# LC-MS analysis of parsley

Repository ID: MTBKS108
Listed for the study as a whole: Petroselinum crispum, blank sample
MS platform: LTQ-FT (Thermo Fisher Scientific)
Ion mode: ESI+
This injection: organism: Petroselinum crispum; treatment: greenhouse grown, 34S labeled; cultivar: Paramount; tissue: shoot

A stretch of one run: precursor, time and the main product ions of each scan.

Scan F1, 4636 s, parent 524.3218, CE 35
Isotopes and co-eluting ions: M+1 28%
# peak_mz,Rel. Int.
505.915,1.00
507.288,0.85
509.256,0.47
419.804,0.45
241.147,0.41
488.107,0.33
318.976,0.30
502.324,0.30
467.391,0.28
340.903,0.28
464.351,0.26
268.075,0.25
366.349,0.24
309.722,0.23
479.778,0.22
352.138,0.21
452.107,0.20
358.658,0.19
412.654,0.19
350.272,0.19
214.262,0.19
205.251,0.18
363.300,0.18
407.278,0.16
403.132,0.14
489.270,0.13
291.224,0.13
448.120,0.13

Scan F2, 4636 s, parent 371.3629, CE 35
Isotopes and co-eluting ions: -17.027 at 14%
# peak_mz,Rel. Int.
353.390,1.00
133.081,0.35
354.657,0.22
325.358,0.14
356.359,0.13
313.309,0.13
335.301,0.12
343.229,0.12
177.056,0.10
115.038,0.07
312.361,0.06
265.007,0.06
282.718,0.06
196.137,0.05
197.177,0.05
253.197,0.05
242.267,0.04
309.250,0.04
286.108,0.04
246.806,0.04
169.136,0.04
299.298,0.04
240.091,0.04
231.266,0.04
323.338,0.03
223.070,0.03
300.934,0.03
205.241,0.03

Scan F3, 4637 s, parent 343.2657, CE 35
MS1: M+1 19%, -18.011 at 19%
# peak_mz,Rel. Int.
325.308,1.00
307.348,0.03
247.193,0.02

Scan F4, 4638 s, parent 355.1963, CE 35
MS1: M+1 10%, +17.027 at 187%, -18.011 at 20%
# peak_mz,Rel. Int.
326.363,1.00
337.396,0.48
336.656,0.18
338.342,0.11
313.985,0.10
313.237,0.09
309.203,0.05
331.045,0.04
267.027,0.03
279.071,0.03
297.233,0.03
285.154,0.02
331.915,0.02

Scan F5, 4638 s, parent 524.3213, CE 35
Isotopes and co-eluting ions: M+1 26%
# peak_mz,Rel. Int.
488.141,1.00
507.496,0.95
506.053,0.73
336.730,0.51
385.196,0.44
281.229,0.40
350.273,0.37
387.180,0.37
480.483,0.34
512.284,0.32
271.262,0.29
450.504,0.28
300.682,0.28
477.370,0.28
471.413,0.27
376.100,0.27
390.389,0.23
402.890,0.22
502.317,0.21
327.218,0.19
352.422,0.17
293.113,0.17
363.283,0.15
394.469,0.15
239.288,0.14
506.775,0.14
351.300,0.10

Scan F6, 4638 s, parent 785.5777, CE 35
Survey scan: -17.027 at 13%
# peak_mz,Rel. Int.
767.325,1.00
644.778,0.69
739.688,0.39
429.324,0.34
742.757,0.25
626.643,0.24
440.220,0.24
522.110,0.24
545.111,0.22
655.572,0.22
563.386,0.21
617.400,0.20
281.119,0.20
577.714,0.20
635.208,0.20
643.451,0.19
624.049,0.19
505.997,0.18
523.539,0.18
365.283,0.15
303.058,0.14
469.315,0.13
649.667,0.12
598.327,0.11
661.141,0.11
565.119,0.10
725.400,0.10

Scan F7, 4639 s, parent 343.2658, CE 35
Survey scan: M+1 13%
# peak_mz,Rel. Int.
325.290,1.00
314.351,0.16
307.282,0.04

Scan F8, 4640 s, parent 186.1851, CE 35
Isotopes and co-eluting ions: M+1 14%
# peak_mz,Rel. Int.
115.985,1.00
88.063,0.12
144.159,0.06
70.994,0.04
73.975,0.03

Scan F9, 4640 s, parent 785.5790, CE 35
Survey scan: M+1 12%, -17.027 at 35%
# peak_mz,Rel. Int.
651.307,1.00
742.983,0.98
644.537,0.65
536.947,0.56
673.594,0.53
655.533,0.49
639.266,0.47
504.058,0.44
522.307,0.44
420.975,0.40
729.836,0.39
572.740,0.36
431.354,0.32
316.846,0.31
520.064,0.28
502.563,0.28
376.200,0.27
768.478,0.27
523.240,0.25
507.545,0.25
512.618,0.24
587.194,0.22
407.385,0.22
567.405,0.21
721.911,0.21
329.410,0.20
381.269,0.20
395.204,0.20

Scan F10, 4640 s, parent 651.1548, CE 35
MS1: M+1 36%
# peak_mz,Rel. Int.
271.026,1.00
519.186,0.68
565.121,0.05
433.181,0.04
403.112,0.03
475.062,0.03
633.361,0.02

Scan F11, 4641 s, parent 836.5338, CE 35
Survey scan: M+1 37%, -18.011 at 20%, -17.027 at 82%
# peak_mz,Rel. Int.
819.364,1.00
591.465,0.86
573.456,0.84
335.368,0.40
313.367,0.33
541.349,0.32
801.459,0.32
563.244,0.26
575.589,0.18
747.387,0.16
783.603,0.11
539.289,0.11
353.288,0.07
317.191,0.05
453.238,0.05
593.441,0.05
465.311,0.04
337.185,0.03
615.565,0.03
657.645,0.03
773.083,0.03
765.357,0.03
332.405,0.02
365.022,0.02
605.621,0.02
804.656,0.02
545.361,0.02
473.293,0.02

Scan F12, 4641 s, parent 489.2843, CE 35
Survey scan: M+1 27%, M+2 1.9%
# peak_mz,Rel. Int.
472.328,1.00
326.314,0.83
325.240,0.55
147.071,0.25
290.271,0.20
147.928,0.17
233.257,0.16
222.048,0.15
234.258,0.15
221.044,0.14
252.119,0.13
251.136,0.11
216.216,0.09
215.197,0.08
308.288,0.07
454.326,0.07
473.350,0.05
307.188,0.04
296.277,0.04
164.996,0.03
145.051,0.03
373.130,0.03
468.364,0.02
444.334,0.02
272.182,0.02
244.162,0.02
295.282,0.02
183.163,0.02

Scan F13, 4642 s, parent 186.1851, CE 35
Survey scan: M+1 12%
# peak_mz,Rel. Int.
116.018,1.00
87.943,0.10
144.024,0.06
70.962,0.05
73.892,0.03

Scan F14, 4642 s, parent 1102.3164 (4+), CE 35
# peak_mz,Rel. Int.
1069.467,1.00
1064.786,0.95
1032.618,0.94
1023.900,0.45
1852.605,0.44
1376.909,0.42
1425.524,0.39
1020.722,0.39
1376.020,0.39
1311.889,0.38
1060.831,0.32
1205.983,0.28
1593.674,0.28
1370.785,0.27
1255.981,0.24
1178.141,0.23
877.849,0.22
1086.164,0.21
1382.698,0.21
1606.321,0.21
1305.819,0.20
937.048,0.19
1478.897,0.19
1151.594,0.19
1404.817,0.17
1414.183,0.16
1318.616,0.16
795.805,0.16

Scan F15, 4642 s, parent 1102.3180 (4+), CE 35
# peak_mz,Rel. Int.
1069.277,1.00
1376.378,0.49
1413.955,0.49
1425.317,0.33
1177.805,0.32
1156.953,0.30
1064.813,0.26
1678.737,0.22
1852.210,0.20
1300.927,0.19
1592.860,0.17
1252.152,0.16
1033.260,0.16
1734.243,0.14
1268.655,0.14
1580.766,0.14
1420.351,0.13
1370.611,0.13
1735.178,0.13
1426.079,0.12
1423.902,0.11
1258.866,0.11
1335.394,0.11
1065.562,0.11
1151.238,0.10
1060.553,0.09
1536.437,0.09
1197.766,0.09

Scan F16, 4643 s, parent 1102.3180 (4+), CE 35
# peak_mz,Rel. Int.
1360.985,1.00
1028.146,0.89
1498.895,0.43
1006.049,0.36
921.027,0.30
671.280,0.27
1033.659,0.26
673.413,0.26
1425.369,0.26
1678.361,0.24
1288.734,0.22
1413.399,0.21
940.549,0.21
703.329,0.17
1431.003,0.16
771.279,0.15
1070.837,0.14
801.492,0.11
773.869,0.11
1103.941,0.11
1285.896,0.08
1361.589,0.08
938.262,0.07

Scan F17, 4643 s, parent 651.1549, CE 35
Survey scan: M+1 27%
# peak_mz,Rel. Int.
271.015,1.00
519.122,0.72
433.093,0.06
565.164,0.06
633.180,0.03
403.149,0.02

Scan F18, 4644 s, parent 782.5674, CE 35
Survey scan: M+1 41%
# peak_mz,Rel. Int.
502.443,1.00
520.364,0.95
722.378,0.12
745.425,0.08
465.914,0.07
364.306,0.07
517.310,0.07
723.727,0.05
445.509,0.04
373.358,0.04
689.238,0.03
599.177,0.03
765.024,0.03

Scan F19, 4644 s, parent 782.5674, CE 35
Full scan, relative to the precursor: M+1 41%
# peak_mz,Rel. Int.
502.473,1.00
520.356,0.75
503.394,0.65
521.473,0.59
651.350,0.13
443.451,0.12
600.434,0.09
343.277,0.08
599.616,0.07
482.370,0.06
519.224,0.04
423.398,0.04
445.333,0.04
589.573,0.04
764.532,0.04
646.876,0.04
505.052,0.03
637.148,0.03
387.299,0.02

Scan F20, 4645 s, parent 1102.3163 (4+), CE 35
# peak_mz,Rel. Int.
1064.726,1.00
1177.578,0.73
1593.250,0.67
1069.407,0.56
1006.796,0.53
1370.330,0.48
1376.217,0.47
1065.583,0.42
1156.718,0.38
1405.194,0.32
1168.798,0.32
1080.615,0.31
1200.048,0.31
997.759,0.30
1060.285,0.30
1205.833,0.28
1317.874,0.27
1035.670,0.27
1425.094,0.27
1228.958,0.25
1311.662,0.25
1442.010,0.23
1851.765,0.23
651.645,0.23
1066.196,0.22
1055.503,0.21
1580.650,0.20
1062.739,0.20

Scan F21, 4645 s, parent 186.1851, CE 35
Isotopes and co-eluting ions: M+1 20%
# peak_mz,Rel. Int.
116.000,1.00
88.083,0.12
144.075,0.06
71.017,0.04
74.024,0.03

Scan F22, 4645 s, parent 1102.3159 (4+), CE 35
# peak_mz,Rel. Int.
1376.469,1.00
1064.869,0.54
1425.437,0.38
1069.270,0.36
1267.948,0.35
1032.685,0.32
1628.913,0.27
1177.460,0.22
1487.443,0.19
1328.832,0.18
1028.248,0.18
1734.782,0.17
1536.577,0.16
1413.219,0.16
1070.120,0.16
1251.451,0.15
1151.248,0.15
1306.266,0.15
1300.699,0.14
938.422,0.14
1377.321,0.14
1808.354,0.13
1157.110,0.13
1360.916,0.13
1404.726,0.11
1205.987,0.11
1735.730,0.10
1419.469,0.10

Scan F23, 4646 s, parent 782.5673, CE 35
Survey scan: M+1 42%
# peak_mz,Rel. Int.
502.502,1.00
520.510,0.83
723.547,0.18
700.911,0.17
599.366,0.11
443.525,0.10
575.315,0.09
746.081,0.07
299.132,0.06
593.711,0.05
722.660,0.04
313.273,0.04
237.239,0.04
488.409,0.04

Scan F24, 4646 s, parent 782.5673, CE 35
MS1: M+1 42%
# peak_mz,Rel. Int.
502.371,1.00
520.425,0.77
503.299,0.17
599.512,0.11
686.535,0.07
453.204,0.07
521.398,0.07
447.010,0.06
351.273,0.05
403.473,0.05
443.203,0.05
656.404,0.04
465.450,0.04
661.115,0.03
609.532,0.03
554.354,0.03
724.790,0.03
709.086,0.02
483.542,0.02
600.907,0.02

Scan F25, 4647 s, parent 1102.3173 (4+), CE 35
# peak_mz,Rel. Int.
1064.754,1.00
1327.709,0.73
1735.361,0.73
1404.682,0.56
1267.916,0.51
1069.353,0.46
1120.897,0.45
1229.764,0.42
1187.819,0.41
1580.932,0.37
1342.232,0.36
1349.106,0.34
1028.371,0.34
756.368,0.32
1200.710,0.32
1852.016,0.27
1121.505,0.25
1424.230,0.24
1754.883,0.24
1537.206,0.23
1376.723,0.23
1030.919,0.23
1314.533,0.22
1245.704,0.22
1725.684,0.22
1234.399,0.22
920.618,0.21
992.234,0.20

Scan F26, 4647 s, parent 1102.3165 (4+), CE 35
# peak_mz,Rel. Int.
1064.979,1.00
1069.212,0.94
1376.570,0.71
1177.632,0.40
1028.386,0.39
1425.680,0.38
1032.802,0.35
1735.015,0.29
1357.378,0.27
1121.077,0.23
1200.223,0.22
1301.198,0.21
1487.186,0.21
1413.946,0.19
1843.412,0.19
1808.777,0.19
1335.142,0.17
1629.399,0.15
1678.351,0.15
1851.724,0.15
1206.041,0.12
1991.333,0.12
1616.073,0.12
1498.570,0.12
1318.280,0.12
1370.903,0.11
1156.917,0.10
966.196,0.10

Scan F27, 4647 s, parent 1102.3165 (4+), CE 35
# peak_mz,Rel. Int.
1281.670,1.00
1084.413,0.76
1056.460,0.47
1530.456,0.42
985.503,0.40
1017.888,0.37
927.658,0.35
501.255,0.35
509.251,0.33
1043.198,0.21
1318.906,0.17
1066.807,0.13

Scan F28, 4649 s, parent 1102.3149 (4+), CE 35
# peak_mz,Rel. Int.
922.606,1.00
1084.284,0.87
703.255,0.75
1080.893,0.65
1731.272,0.30
890.810,0.20

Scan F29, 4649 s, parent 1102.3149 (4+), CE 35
# peak_mz,Rel. Int.
1069.596,1.00
1065.218,0.96
1177.813,0.76
1376.895,0.72
1413.928,0.49
1357.710,0.43
1593.910,0.37
1425.826,0.31
1060.700,0.31
1735.051,0.29
1629.147,0.27
1064.597,0.27
1268.202,0.23
1120.175,0.22
1235.057,0.21
1066.006,0.21
1735.773,0.21
1616.277,0.20
1321.948,0.19
1157.045,0.18
1327.755,0.18
1678.585,0.18
1028.707,0.18
1121.657,0.18
1151.362,0.17
1023.986,0.17
1443.229,0.16
1229.576,0.16

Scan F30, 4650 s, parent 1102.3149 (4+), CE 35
# peak_mz,Rel. Int.
1065.378,1.00
1069.688,0.62
1377.017,0.47
1370.939,0.38
1425.942,0.28
1177.821,0.24
1033.100,0.24
1070.394,0.22
1151.575,0.22
1327.971,0.21
1809.019,0.21
1594.144,0.21
1735.148,0.19
1300.748,0.18
1121.496,0.18
1064.650,0.18
1268.759,0.18
1852.763,0.17
1414.570,0.16
1629.206,0.15
1178.562,0.15
1060.942,0.15
1235.095,0.14
1678.712,0.14
1321.951,0.14
1371.740,0.14
1735.999,0.14
1357.547,0.14

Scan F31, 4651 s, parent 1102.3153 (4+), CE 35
# peak_mz,Rel. Int.
1065.060,1.00
1376.788,0.86
1069.704,0.69
1370.785,0.60
1425.746,0.54
1229.667,0.53
1735.586,0.50
1177.962,0.48
1062.650,0.46
1414.377,0.44
1206.174,0.35
1357.870,0.32
1028.130,0.30
1151.554,0.29
1032.904,0.29
1584.836,0.24
1377.596,0.24
1679.141,0.23
1301.407,0.23
1121.916,0.23
1405.105,0.22
1060.406,0.21
1991.436,0.20
1478.719,0.19
1426.401,0.19
1178.592,0.19
1327.764,0.18
1828.705,0.18

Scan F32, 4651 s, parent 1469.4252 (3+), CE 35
# peak_mz,Rel. Int.
1851.332,1.00
1454.905,0.95
1413.818,0.40
1229.641,0.31
1678.247,0.31
1425.531,0.31
1471.027,0.29
1059.684,0.27
1834.289,0.25

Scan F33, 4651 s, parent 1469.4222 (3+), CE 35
# peak_mz,Rel. Int.
1376.245,1.00
1808.596,0.73
1852.467,0.72
1413.987,0.70
1425.164,0.58
1471.052,0.53
1328.733,0.49
1452.687,0.32
1735.240,0.24
1451.797,0.23
1662.558,0.23
1057.205,0.20
1990.903,0.19
1428.455,0.17
1426.131,0.16
1448.163,0.15
1898.806,0.15
1327.355,0.14
1448.979,0.14
1581.448,0.13
908.584,0.11
1334.673,0.10
1125.392,0.09
1597.357,0.09
1410.994,0.08
1039.261,0.08
659.722,0.08
1302.453,0.08

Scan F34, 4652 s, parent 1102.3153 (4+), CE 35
# peak_mz,Rel. Int.
671.380,1.00
1205.134,0.83
1083.984,0.67
759.376,0.64
1084.631,0.61
614.528,0.43
1571.590,0.40
953.162,0.37
1085.510,0.37
1078.530,0.33
761.533,0.30

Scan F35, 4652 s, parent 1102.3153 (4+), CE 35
# peak_mz,Rel. Int.
1065.300,1.00
1069.663,0.93
1376.750,0.92
1425.856,0.33
1268.529,0.33
1178.022,0.28
1377.593,0.27
1151.402,0.24
1235.464,0.23
1070.377,0.19
1735.733,0.19
1370.807,0.17
1066.284,0.16
1301.050,0.16
1808.974,0.16
1414.498,0.15
1629.223,0.15
1157.462,0.15
1033.051,0.14
1426.476,0.14
1028.757,0.14
1200.923,0.14
1327.840,0.14
1357.591,0.12
1119.578,0.12
1852.333,0.11
1229.996,0.11
1593.871,0.11

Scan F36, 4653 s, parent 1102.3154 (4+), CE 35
# peak_mz,Rel. Int.
1069.496,1.00
1376.727,0.70
1065.209,0.48
1425.626,0.25
1268.301,0.24
1357.888,0.17
1370.679,0.17
1581.360,0.17
1426.481,0.15
1361.255,0.14
1205.954,0.14
1726.737,0.13
1151.795,0.13
1990.874,0.13
1734.975,0.11
1033.258,0.11
1028.595,0.11
1327.690,0.11
1306.359,0.10
1064.539,0.10
1235.401,0.10
1852.642,0.10
1307.135,0.10
1322.226,0.10
1060.603,0.10
1178.120,0.09
1219.775,0.09
1414.313,0.09

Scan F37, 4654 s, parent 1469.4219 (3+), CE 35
# peak_mz,Rel. Int.
1388.012,1.00
686.860,0.67
856.075,0.46
1788.703,0.44
1257.396,0.30
1210.760,0.25
981.711,0.24

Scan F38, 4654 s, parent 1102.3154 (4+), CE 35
# peak_mz,Rel. Int.
1069.661,1.00
1065.464,0.88
1376.915,0.84
1735.603,0.53
1235.349,0.34
1371.130,0.31
1357.725,0.28
1177.935,0.28
1032.997,0.27
1268.492,0.26
1312.436,0.25
1064.717,0.23
1414.267,0.20
1028.493,0.19
1809.053,0.19
1229.457,0.19
1426.348,0.18
1425.589,0.17
1200.744,0.16
1537.062,0.16
1594.291,0.16
1178.826,0.16
1376.191,0.15
1327.797,0.14
1487.587,0.14
1991.521,0.14
1593.630,0.13
1853.103,0.13

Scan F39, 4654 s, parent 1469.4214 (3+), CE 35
# peak_mz,Rel. Int.
1991.026,1.00
1678.295,0.39
1357.733,0.26
1852.149,0.20
1734.971,0.20
1425.471,0.18
1808.526,0.15
1056.494,0.14
1239.644,0.11
1442.720,0.11
1760.690,0.10
1030.124,0.10
1580.256,0.08
1429.611,0.06

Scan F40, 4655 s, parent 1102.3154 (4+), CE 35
# peak_mz,Rel. Int.
1083.788,1.00
1049.792,0.74
1084.958,0.64
416.049,0.49
761.468,0.42
1003.778,0.38

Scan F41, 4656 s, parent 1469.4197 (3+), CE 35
# peak_mz,Rel. Int.
1167.985,1.00
1383.536,0.60
750.282,0.58
936.763,0.51
1678.238,0.43
641.093,0.41
641.870,0.28

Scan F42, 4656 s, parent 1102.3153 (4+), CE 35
# peak_mz,Rel. Int.
989.815,1.00
502.596,0.85
1070.219,0.69
1083.207,0.62
1003.746,0.27

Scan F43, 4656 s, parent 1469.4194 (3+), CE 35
# peak_mz,Rel. Int.
1425.214,1.00
1593.392,0.99
1807.989,0.70
1426.308,0.58
1433.172,0.51
1629.376,0.51
1991.143,0.49
1536.910,0.44
1357.023,0.43
1678.895,0.42
1806.408,0.29
1843.125,0.28
1413.937,0.28
1434.784,0.28
1001.244,0.25
704.221,0.23
749.393,0.23
1378.339,0.23
926.625,0.21
1376.843,0.19
427.134,0.11

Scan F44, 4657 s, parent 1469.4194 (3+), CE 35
# peak_mz,Rel. Int.
1413.776,1.00
1413.137,0.78
1353.037,0.58

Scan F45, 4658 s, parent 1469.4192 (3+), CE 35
# peak_mz,Rel. Int.
1453.062,1.00

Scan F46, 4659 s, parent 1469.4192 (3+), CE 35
# peak_mz,Rel. Int.
1425.433,1.00
1991.196,0.36
1808.623,0.32
1735.122,0.28
1376.400,0.27
1414.027,0.26
1426.095,0.22
1628.781,0.19
1367.321,0.15
1301.074,0.15
1678.472,0.12
1419.787,0.11
1990.403,0.09
1357.971,0.09
1432.420,0.08
1593.296,0.08
1851.081,0.08
1348.069,0.07
938.306,0.06
1154.462,0.06
1982.190,0.06
1852.327,0.06
1807.999,0.06
1066.483,0.06
1392.071,0.06
1150.771,0.05
1420.958,0.05
1387.109,0.05

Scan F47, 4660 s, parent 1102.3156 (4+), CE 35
# peak_mz,Rel. Int.
1069.801,1.00
1377.125,0.81
1426.019,0.57
1065.686,0.53
1371.186,0.42
1312.899,0.30
1064.892,0.25
1268.745,0.24
1157.728,0.22
1229.628,0.21
1070.983,0.20
1328.578,0.20
1177.898,0.17
1426.860,0.17
1028.500,0.17
1178.661,0.17
1809.222,0.16
1593.993,0.16
1151.664,0.16
1735.339,0.15
1679.523,0.15
1072.128,0.14
1629.911,0.14
1991.634,0.14
1312.104,0.13
1033.060,0.13
1594.874,0.13
1056.887,0.13

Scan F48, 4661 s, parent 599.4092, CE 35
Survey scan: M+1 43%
# peak_mz,Rel. Int.
221.145,1.00
581.399,0.85
507.385,0.45
391.313,0.43
419.410,0.28
427.333,0.19
299.240,0.18
203.215,0.12
563.445,0.12
365.343,0.11
543.472,0.10
525.359,0.10
207.159,0.09
209.199,0.09
287.069,0.09
247.190,0.08
441.246,0.08
373.347,0.08
183.075,0.07
401.304,0.06
301.366,0.06
453.392,0.05
211.020,0.05
327.402,0.05
387.347,0.05
389.361,0.05
199.154,0.05
377.335,0.05

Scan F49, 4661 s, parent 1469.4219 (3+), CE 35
# peak_mz,Rel. Int.
1413.430,1.00
1439.862,0.47

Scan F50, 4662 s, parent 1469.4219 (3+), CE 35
# peak_mz,Rel. Int.
1425.485,1.00
1808.472,0.45
1413.854,0.41
1852.152,0.30
1735.541,0.26
1427.390,0.22
1991.252,0.20
1678.511,0.19
1376.552,0.16
1414.836,0.12
1809.430,0.12
1593.304,0.11
1426.534,0.11
1300.640,0.09
1734.597,0.09
1301.763,0.08
1909.323,0.07
704.267,0.07
1327.716,0.06
704.965,0.06
1328.991,0.05
1842.955,0.05
1370.467,0.05
1843.880,0.05
1487.822,0.05
1321.869,0.05
1416.021,0.04
1339.828,0.04

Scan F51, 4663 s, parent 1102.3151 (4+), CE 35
# peak_mz,Rel. Int.
1065.381,1.00
1069.999,0.88
1426.155,0.66
1377.178,0.59
1735.731,0.43
1220.070,0.26
1268.247,0.24
1269.049,0.24
1178.723,0.23
1329.597,0.22
1487.818,0.20
1322.440,0.19
1991.970,0.19
1420.604,0.18
1066.357,0.17
1033.320,0.17
1151.382,0.17
1537.373,0.17
1327.930,0.15
1414.052,0.15
1593.807,0.14
1121.689,0.14
590.348,0.14
1177.988,0.14
1029.115,0.14
1045.853,0.13
1312.401,0.13
1157.739,0.12
